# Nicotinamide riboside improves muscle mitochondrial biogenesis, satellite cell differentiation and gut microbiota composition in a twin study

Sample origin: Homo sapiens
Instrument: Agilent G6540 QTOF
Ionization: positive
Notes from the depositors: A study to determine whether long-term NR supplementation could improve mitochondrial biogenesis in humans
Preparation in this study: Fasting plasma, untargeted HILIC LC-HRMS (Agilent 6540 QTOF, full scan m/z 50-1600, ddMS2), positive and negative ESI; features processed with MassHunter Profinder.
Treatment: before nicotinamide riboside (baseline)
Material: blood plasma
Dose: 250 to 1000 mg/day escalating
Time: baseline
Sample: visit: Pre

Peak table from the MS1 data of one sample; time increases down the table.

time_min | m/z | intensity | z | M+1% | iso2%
1.09 | 333.144 | 6.0e2 | - | - | -
1.09 | 793.465 | 5.8e2 | - | - | -
1.09 | 742.578 | 5.1e2 | - | - | -
1.09 | 803.662 | 4.8e2 | - | - | -
1.10 | 432.311 | 2.1e3 | 1 | 38 | -
1.10 | 414.302 | 2.0e3 | - | - | -
1.10 | 697.525 | 1.6e3 | 1 | 57 | -
1.10 | 713.500 | 1.0e3 | 1 | 58 | -
1.10 | 415.305 | 9.8e2 | - | - | -
1.10 | 316.321 | 7.5e2 | - | - | -
1.10 | 370.251 | 7.2e2 | - | - | -
1.10 | 513.818 | 4.4e2 | - | - | -
1.10 | 672.524 | 4.3e2 | - | - | -
1.11 | 494.354 | 1.0e3 | - | - | -
1.11 | 363.310 | 7.6e2 | - | - | -
1.11 | 331.231 | 5.0e2 | - | - | -
1.11 | 206.190 | 4.8e2 | - | - | -
1.11 | 671.509 | 3.8e2 | - | - | -
1.12 | 659.513 | 1.1e3 | 1 | 49 | -
1.12 | 409.371 | 8.5e2 | - | - | -
1.12 | 333.300 | 7.5e2 | - | - | -
1.12 | 695.509 | 7.0e2 | - | - | -
1.12 | 495.357 | 5.8e2 | - | - | -
1.12 | 585.476 | 5.1e2 | - | - | -
1.12 | 171.150 | 4.2e2 | - | - | -
1.13 | 185.092 | 1.1e3 | - | - | -
1.13 | 395.326 | 8.1e2 | - | - | -
1.13 | 178.159 | 6.2e2 | - | - | -
1.13 | 312.158 | 5.8e2 | - | - | -
1.13 | 200.164 | 5.3e2 | - | - | -
1.13 | 827.662 | 5.2e2 | - | - | -
1.13 | 422.350 | 4.7e2 | - | - | -
1.13 | 272.229 | 4.1e2 | - | - | -
1.14 | 164.103 | 1.0e3 | - | - | -
1.14 | 707.492 | 7.3e2 | - | - | -
1.14 | 243.206 | 6.9e2 | - | - | -
1.14 | 669.493 | 5.7e2 | - | - | -
1.14 | 109.076 | 5.4e2 | - | - | -
1.14 | 153.138 | 4.4e2 | - | - | -
1.14 | 202.179 | 4.4e2 | - | - | -
1.14 | 290.286 | 4.4e2 | - | - | -
1.14 | 601.467 | 3.8e2 | - | - | -
1.15 | 434.779 | 6.0e2 | - | - | -
1.15 | 716.548 | 4.2e2 | - | - | -
1.15 | 251.184 | 4.0e2 | - | - | -
1.16 | 243.289 | 1.1e3 | - | - | -
1.16 | 336.314 | 1.0e3 | - | - | -
1.16 | 626.300 | 9.8e2 | - | - | -
1.16 | 297.253 | 7.5e2 | - | - | -
1.16 | 122.081 | 7.0e2 | - | - | -
1.16 | 168.123 | 6.7e2 | - | - | -
1.16 | 454.369 | 4.7e2 | - | - | -
1.16 | 428.379 | 4.6e2 | - | - | -
1.16 | 153.066 | 4.4e2 | - | - | -
1.16 | 298.165 | 4.1e2 | - | - | -
1.17 | 243.287 | 1.2e3 | - | - | -
1.17 | 74.096 | 1.1e3 | - | - | -
1.17 | 227.154 | 8.3e2 | - | - | -
1.17 | 257.223 | 6.8e2 | - | - | -
1.17 | 634.486 | 5.9e2 | - | - | -
1.17 | 100.075 | 5.3e2 | - | - | -
1.17 | 541.445 | 4.4e2 | - | - | -
1.17 | 688.528 | 3.9e2 | - | - | -
1.18 | 116.106 | 1.0e3 | - | - | -
1.18 | 176.074 | 9.7e2 | - | - | -
1.18 | 571.456 | 8.2e2 | - | - | -
1.18 | 309.299 | 6.5e2 | - | - | -
1.18 | 391.286 | 5.6e2 | - | - | -
1.18 | 262.255 | 5.0e2 | - | - | -
1.19 | 550.387 | 2.1e3 | 1 | 28 | -
1.19 | 395.356 | 1.5e3 | - | - | -
1.19 | 572.369 | 1.0e3 | - | - | -
1.19 | 100.112 | 9.8e2 | - | - | -
1.19 | 346.259 | 8.9e2 | - | - | -
1.19 | 195.148 | 7.8e2 | - | - | -
1.19 | 199.083 | 7.5e2 | - | - | -
1.19 | 210.160 | 6.9e2 | - | - | -
1.19 | 364.143 | 5.0e2 | - | - | -
1.19 | 246.099 | 4.8e2 | - | - | -
1.19 | 707.484 | 4.1e2 | - | - | -
1.19 | 746.573 | 4.0e2 | - | - | -
1.19 | 665.465 | 4.0e2 | - | - | -
1.20 | 676.285 | 1.4e3 | 1 | 35 | -
1.20 | 606.450 | 1.0e3 | - | - | -
1.20 | 143.118 | 9.9e2 | - | - | -
1.20 | 608.463 | 9.8e2 | - | - | -
1.20 | 356.244 | 9.0e2 | - | - | -
1.20 | 538.387 | 8.4e2 | - | - | -
1.20 | 64.016 | 6.3e2 | - | - | -
1.20 | 536.370 | 5.3e2 | - | - | -
1.20 | 142.096 | 5.1e2 | - | - | -
1.20 | 745.586 | 4.9e2 | 1 | 73 | -
1.20 | 328.212 | 4.8e2 | - | - | -
1.20 | 633.232 | 4.6e2 | - | - | -
1.20 | 157.170 | 4.5e2 | - | - | -
1.20 | 853.643 | 4.2e2 | - | - | -
1.21 | 582.295 | 8.1e2 | - | - | -
1.21 | 234.222 | 7.5e2 | - | - | -
1.21 | 601.471 | 6.5e2 | - | - | -
1.21 | 172.098 | 5.4e2 | - | - | -
